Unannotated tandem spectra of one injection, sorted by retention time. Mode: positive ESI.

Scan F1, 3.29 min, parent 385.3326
[385.335, 100.0]
[368.371, 53.5]
[297.301, 51.8]
[311.313, 20.0]
[336.324, 16.8]
[296.298, 14.1]
[123.116, 10.7]
[325.225, 8.5]
[59.064, 7.9]
[348.784, 7.0]
[72.083, 6.8]
[314.316, 6.7]
[367.328, 6.0]
[343.237, 5.8]
[324.232, 4.5]
[325.244, 4.0]
[112.113, 3.7]
[368.276, 3.6]
[328.349, 3.4]
[324.219, 3.4]
[319.288, 3.4]
[135.116, 2.9]
[368.313, 2.4]
[84.081, 2.3]
[217.013, 1.8]
[95.088, 1.8]
[324.320, 1.7]

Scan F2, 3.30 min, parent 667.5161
[667.511, 100.0]
[323.226, 42.7]
[607.505, 24.2]
[341.229, 22.8]
[309.207, 20.1]
[383.241, 13.3]
[607.476, 8.8]
[327.218, 8.4]
[581.288, 6.9]
[473.358, 4.7]
[195.036, 4.5]

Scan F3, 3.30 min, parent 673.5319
[329.242, 100.0]
[673.527, 30.2]
[367.282, 19.2]
[389.259, 12.3]
[613.501, 5.1]
[613.527, 4.6]
[389.280, 4.5]

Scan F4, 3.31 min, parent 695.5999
[351.309, 100.0]
[411.048, 60.6]
[217.016, 37.9]
[350.303, 28.4]
[329.253, 16.0]
[695.591, 13.6]
[368.279, 12.7]
[635.375, 9.3]
[635.503, 3.7]
[580.553, 3.5]

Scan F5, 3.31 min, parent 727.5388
[667.521, 100.0]
[607.493, 27.6]
[443.265, 25.9]
[309.207, 18.0]
[323.222, 14.6]
[727.534, 12.5]
[383.248, 12.1]
[253.090, 10.0]
[441.987, 9.0]
[327.224, 8.6]
[341.236, 8.6]
[710.513, 6.0]
[685.524, 5.9]
[533.466, 5.8]
[442.985, 4.8]
[625.495, 3.4]

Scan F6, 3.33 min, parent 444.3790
[444.379, 100.0]
[59.063, 77.1]
[324.229, 12.5]
[250.178, 5.8]
[323.229, 4.3]
[342.242, 3.1]
[310.222, 2.6]

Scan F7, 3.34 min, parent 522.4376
[464.387, 100.0]
[195.036, 40.0]
[522.441, 15.7]
[184.071, 6.5]
[196.042, 5.3]
[116.967, 3.8]

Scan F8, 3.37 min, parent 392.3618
[59.063, 100.0]
[271.938, 19.1]
[149.022, 18.0]
[150.025, 11.0]
[289.955, 6.6]
[214.962, 5.6]
[123.115, 5.3]
[280.166, 4.8]
[133.103, 4.4]
[204.191, 4.1]
[123.123, 3.2]
[271.947, 3.2]
[247.065, 3.0]

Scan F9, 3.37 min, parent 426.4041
[426.408, 100.0]
[59.065, 33.3]
[366.378, 29.3]
[409.351, 15.5]
[149.023, 9.3]

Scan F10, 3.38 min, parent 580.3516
[195.035, 100.0]
[580.353, 33.9]
[184.073, 27.6]
[562.415, 26.9]
[116.968, 13.2]
[186.072, 7.4]
[185.076, 7.4]
[561.397, 7.0]
[413.919, 6.0]
[134.975, 5.7]
[125.004, 3.3]
[259.133, 3.2]

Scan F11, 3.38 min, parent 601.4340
[601.440, 100.0]
[413.318, 94.5]
[542.321, 80.2]
[481.218, 61.4]
[525.373, 57.9]
[59.062, 18.4]
[453.197, 17.9]
[463.284, 17.8]
[499.213, 16.5]
[541.162, 14.7]
[295.107, 14.5]
[451.202, 13.4]
[559.321, 10.0]
[541.252, 9.8]

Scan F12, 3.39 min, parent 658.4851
[658.485, 100.0]
[385.222, 49.8]
[464.385, 44.4]
[623.457, 40.5]
[453.353, 36.3]
[367.217, 30.9]
[464.427, 24.5]
[227.127, 15.4]
[171.100, 14.6]
[623.438, 14.2]
[467.344, 12.3]
[463.423, 10.2]
[623.182, 7.1]
[483.385, 6.2]
[469.364, 6.2]
[483.364, 5.2]
[195.037, 5.0]
[483.345, 3.1]
[469.343, 3.1]
[459.286, 3.0]
[596.382, 1.7]
[517.377, 1.6]
[125.096, 1.6]
[125.001, 1.6]

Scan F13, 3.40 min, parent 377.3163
[256.964, 100.0]
[377.314, 83.9]
[274.977, 32.9]
[123.116, 22.6]
[98.976, 12.0]
[195.039, 10.2]
[81.071, 5.4]
[214.955, 4.9]
[335.024, 3.7]
[333.159, 3.6]
[316.987, 3.6]
[317.037, 3.6]
[272.984, 3.3]

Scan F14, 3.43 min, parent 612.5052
[612.505, 100.0]
[595.478, 28.5]
[297.078, 9.5]
[487.066, 7.2]
[428.966, 7.1]
[221.130, 5.8]
[195.033, 5.4]
[418.348, 5.0]
[133.081, 4.3]
[457.029, 4.2]
[281.049, 4.1]
[595.520, 3.6]
[577.188, 3.5]
[356.070, 3.1]
[357.074, 2.8]
[311.289, 2.6]
[161.133, 2.5]
[371.220, 1.9]
[577.328, 1.2]
[552.268, 1.1]
[59.065, 1.1]
[505.047, 1.1]
[505.066, 1.1]
[487.050, 1.1]
[89.064, 0.9]

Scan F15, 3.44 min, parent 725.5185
[725.528, 100.0]
[531.446, 20.7]
[531.489, 5.3]
[473.169, 5.0]
[531.361, 2.6]
[473.132, 2.5]
[184.070, 2.3]
[59.064, 2.1]
[707.503, 1.5]
[59.072, 1.0]

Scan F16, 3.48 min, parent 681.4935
[681.488, 100.0]
[487.426, 26.6]
[664.463, 16.5]
[672.993, 10.2]
[607.394, 9.7]
[387.234, 7.7]
[623.413, 7.4]
[623.431, 7.4]
[621.223, 7.3]
[265.170, 6.4]
[133.086, 6.2]
[59.064, 5.3]
[664.499, 5.1]
[540.464, 4.6]
[491.052, 4.4]
[89.061, 3.7]
[311.283, 3.5]
[221.154, 2.9]
[494.258, 2.2]
[292.163, 1.7]
[221.134, 1.5]
[155.105, 1.2]
[73.068, 0.8]

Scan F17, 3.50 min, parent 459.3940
[459.394, 100.0]
[59.063, 69.8]
[256.964, 9.8]
[397.002, 9.2]
[338.969, 7.6]
[294.952, 6.4]
[312.963, 6.3]
[339.226, 5.1]
[442.290, 4.1]
[442.323, 4.1]
[354.977, 3.7]
[371.181, 3.0]
[336.937, 2.9]
[276.951, 2.3]
[195.027, 2.2]
[318.977, 2.1]

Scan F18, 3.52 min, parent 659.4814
[659.480, 100.0]
[597.302, 19.4]
[650.973, 11.3]
[599.241, 11.1]
[537.260, 10.5]
[89.061, 5.1]
[599.323, 4.9]
[650.954, 3.5]
[195.038, 3.5]
[624.443, 2.5]
[599.191, 2.5]
[131.064, 2.3]
[495.175, 2.2]
[133.091, 1.7]
[195.125, 1.4]
[606.366, 1.2]
[597.157, 1.2]
[555.077, 1.2]
[522.267, 1.2]
[393.293, 1.0]
[259.066, 0.8]

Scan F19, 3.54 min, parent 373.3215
[356.118, 100.0]
[271.933, 67.4]
[85.063, 47.1]
[111.044, 43.1]
[195.033, 38.0]
[315.063, 36.3]
[59.068, 30.3]
[98.975, 27.1]
[373.325, 26.3]
[356.102, 25.7]
[129.052, 23.2]
[289.949, 23.2]
[271.945, 22.5]
[183.050, 18.4]
[261.190, 11.0]
[128.957, 7.7]
[116.970, 7.4]

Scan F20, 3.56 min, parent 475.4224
[475.421, 100.0]
[393.291, 22.7]
[402.335, 20.3]
[307.114, 6.3]
[393.320, 5.6]
[419.231, 4.9]
[363.160, 4.6]
[251.037, 4.2]
[419.254, 4.1]
[363.183, 3.8]
[458.331, 3.4]
[123.119, 3.1]
[308.867, 2.8]
[274.971, 2.7]
[414.953, 2.4]
[354.976, 2.3]
[251.054, 1.9]
[440.331, 1.7]
[333.292, 1.5]
[313.211, 1.4]
[59.065, 0.9]

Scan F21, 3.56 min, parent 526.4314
[415.038, 100.0]
[327.203, 74.9]
[326.963, 60.6]
[509.400, 38.9]
[509.416, 33.1]
[431.064, 32.8]
[177.111, 15.5]
[464.226, 15.0]
[337.272, 12.8]
[491.104, 10.3]
[336.878, 10.2]
[431.078, 9.7]
[491.371, 9.3]
[466.246, 9.0]
[133.083, 8.6]
[89.060, 5.7]
[135.060, 5.4]
[327.229, 5.1]
[313.283, 4.9]
[239.146, 4.3]
[221.144, 4.2]

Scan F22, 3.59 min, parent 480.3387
[480.336, 100.0]
[463.399, 30.1]
[451.299, 24.7]
[339.288, 17.4]
[281.055, 11.0]
[450.295, 10.8]
[371.100, 10.5]
[331.214, 8.7]
[280.193, 8.5]
[281.208, 7.1]
[239.144, 6.9]
[297.084, 5.2]
[207.028, 4.9]
[258.126, 4.8]
[223.065, 4.6]
[432.270, 3.8]
[241.072, 3.8]
[355.073, 3.4]
[445.125, 3.1]
[162.125, 2.3]
[422.304, 2.2]
[89.062, 2.2]
[407.255, 2.2]
[225.049, 1.6]
[436.268, 1.5]
[407.243, 1.5]
[341.019, 1.3]
[302.172, 1.3]
[256.966, 1.2]
[223.059, 1.1]
[177.116, 1.0]
[71.088, 0.9]

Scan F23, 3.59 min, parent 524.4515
[524.446, 100.0]
[339.294, 43.9]
[507.434, 38.0]
[506.402, 24.0]
[507.408, 23.3]
[489.393, 14.4]
[89.058, 11.2]
[506.296, 10.0]
[184.073, 9.6]
[421.331, 9.1]
[462.261, 7.6]
[133.088, 7.2]
[464.270, 5.7]
[181.045, 4.8]
[421.321, 3.6]
[177.119, 3.5]
[121.104, 2.9]
[203.177, 2.5]
[196.035, 2.5]
[489.402, 2.0]
[433.330, 1.8]
[59.064, 1.4]

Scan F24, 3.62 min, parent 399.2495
[399.247, 100.0]
[338.969, 93.7]
[299.160, 50.9]
[199.069, 43.1]
[256.969, 33.1]
[274.975, 21.5]
[174.942, 13.2]
[59.062, 11.9]
[339.183, 11.0]
[382.375, 7.8]
[362.297, 3.8]
[297.942, 3.4]
[57.071, 3.0]

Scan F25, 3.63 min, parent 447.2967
[447.295, 100.0]
[195.033, 89.7]
[253.087, 70.3]
[389.063, 52.1]
[371.053, 50.4]
[282.962, 23.5]
[59.063, 18.0]
[116.970, 16.1]
[375.217, 12.0]
[280.958, 11.7]
[231.151, 7.1]
[298.975, 5.4]
[429.072, 3.2]

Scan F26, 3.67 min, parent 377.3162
[256.964, 100.0]
[377.315, 47.1]
[274.974, 35.5]
[123.119, 10.2]
[342.307, 9.8]
[149.024, 7.1]
[214.954, 4.9]
[317.024, 4.7]
[292.989, 4.6]
[98.975, 4.4]
[335.027, 4.3]
[360.321, 4.2]
[196.919, 4.2]
[195.037, 3.4]
[116.969, 3.3]
[215.095, 3.1]

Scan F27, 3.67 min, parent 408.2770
[149.024, 100.0]
[391.284, 44.5]
[408.276, 24.8]
[348.250, 19.1]
[320.285, 14.7]
[167.035, 13.2]
[366.267, 9.8]
[391.354, 9.8]
[195.037, 8.9]
[261.149, 5.6]
[195.127, 5.4]
[121.027, 5.2]
[279.159, 5.2]
[71.090, 4.9]
[371.318, 4.2]
[98.976, 3.8]
[113.135, 3.3]
[215.905, 3.2]

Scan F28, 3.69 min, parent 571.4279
[571.429, 100.0]
[562.899, 18.4]
[195.031, 8.7]
[562.921, 7.4]
[467.146, 6.7]
[428.264, 6.4]
[133.086, 6.4]
[89.060, 6.2]
[372.224, 6.0]
[301.144, 4.0]
[509.279, 3.5]
[379.043, 3.0]
[117.087, 2.5]
[57.072, 2.3]
[177.122, 2.1]

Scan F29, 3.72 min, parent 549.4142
[549.414, 100.0]
[540.900, 33.2]
[195.034, 8.0]
[133.087, 7.7]
[89.061, 5.4]
[414.760, 4.3]
[341.337, 3.5]
[532.150, 3.5]
[221.139, 3.4]
[128.953, 3.0]
[297.317, 2.6]
[177.116, 2.5]
[237.081, 2.4]
[385.249, 2.3]
[532.388, 2.2]
[341.365, 2.1]
[336.957, 2.1]
[317.090, 2.0]
[315.040, 2.0]
[160.995, 1.9]
[155.099, 1.9]
[116.968, 1.8]
[489.290, 1.7]
[444.904, 1.6]
[445.228, 1.6]
[366.939, 1.5]
[87.044, 1.4]
[273.184, 1.3]
[85.102, 1.1]

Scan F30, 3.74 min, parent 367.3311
[367.332, 100.0]
[309.044, 27.5]
[59.064, 16.4]
[263.013, 15.7]
[307.022, 11.6]
[145.100, 8.5]
[220.972, 7.2]
[247.007, 6.2]
[349.337, 5.8]
[159.122, 5.6]
[133.105, 5.1]
[213.165, 4.8]
[332.195, 4.8]
[104.991, 4.7]
[95.090, 4.3]
[135.113, 3.1]
[81.070, 3.0]
[220.991, 2.9]
[221.002, 2.9]
[173.074, 2.9]
[173.132, 2.9]
[105.035, 2.7]
[350.305, 2.5]
[307.992, 2.3]
[123.119, 2.2]
[262.984, 2.1]
[147.114, 1.6]
[131.085, 1.5]
[107.082, 1.4]
[280.916, 1.1]
[220.961, 1.0]
[218.990, 1.0]
[173.084, 0.9]
[159.113, 0.8]
[158.932, 0.8]
[157.096, 0.8]

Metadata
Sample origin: Mus musculus
This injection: health: diabetic; genotype: db/db diabetic; method: positive ion mode; material: Sciatic Nerve
Study: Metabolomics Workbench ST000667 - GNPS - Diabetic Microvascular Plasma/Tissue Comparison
